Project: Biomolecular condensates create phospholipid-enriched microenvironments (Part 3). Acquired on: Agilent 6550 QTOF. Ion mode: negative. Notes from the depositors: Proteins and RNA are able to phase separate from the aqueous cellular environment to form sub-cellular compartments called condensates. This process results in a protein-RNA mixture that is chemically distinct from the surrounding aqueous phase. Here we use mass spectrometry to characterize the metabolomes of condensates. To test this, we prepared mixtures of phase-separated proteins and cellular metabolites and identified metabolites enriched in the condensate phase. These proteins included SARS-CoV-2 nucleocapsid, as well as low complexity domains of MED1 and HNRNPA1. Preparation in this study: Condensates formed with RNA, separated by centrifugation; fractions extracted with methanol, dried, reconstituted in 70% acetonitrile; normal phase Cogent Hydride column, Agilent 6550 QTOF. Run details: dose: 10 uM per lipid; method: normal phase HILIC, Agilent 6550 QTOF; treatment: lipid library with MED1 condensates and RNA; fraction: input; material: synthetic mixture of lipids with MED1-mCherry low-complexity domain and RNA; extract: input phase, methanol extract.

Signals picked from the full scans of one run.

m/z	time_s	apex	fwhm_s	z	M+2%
653.106	569	2.6e4	7	-	-
384.689	569	2.4e4	7	-	-
633.186	570	2.8e4	8	-	-
609.079	573	2.3e4	9	-	-
320.110	573	2.1e4	8	-	-
545.134	574	3.1e4	7	-	-
130.033	574	2.6e4	11	-	-
259.462	574	2.0e4	7	-	-
168.991	574	1.8e4	17	-	-
303.002	574	1.8e4	12	-	-
61.988	575	1.7e4	11	-	-
418.074	575	1.6e4	14	-	-
620.088	576	2.7e4	14	-	-
322.038	576	2.2e4	15	-	-
417.019	576	2.0e4	16	-	-
207.139	576	1.5e4	15	-	-
340.049	577	2.8e4	15	-	-
194.990	577	1.9e4	15	-	-
173.092	577	1.8e4	9	-	-
437.017	578	2.4e4	17	-	-
575.144	579	3.5e4	12	-	-
276.998	579	1.4e4	14	-	-
419.012	580	1.7e4	14	-	-
508.050	581	1.6e4	14	-	-
639.087	581	1.6e4	7	-	-
182.989	581	1.5e4	12	-	-
461.000	581	1.3e4	8	-	-
317.020	582	1.5e4	10	-	-
293.946	582	1.4e4	7	-	-
425.010	582	1.4e4	9	-	-
247.940	583	1.7e4	11	-	-
348.007	583	1.6e4	10	-	-
277.181	583	1.3e4	8	-	-
234.158	583	1.3e4	9	-	-
202.999	583	1.2e4	9	-	-
333.037	584	3.3e4	12	-	-
123.043	584	3.2e4	10	-	-
341.004	584	3.0e4	19	-	-
293.891	584	2.9e4	15	-	-
145.540	584	2.1e4	9	-	-
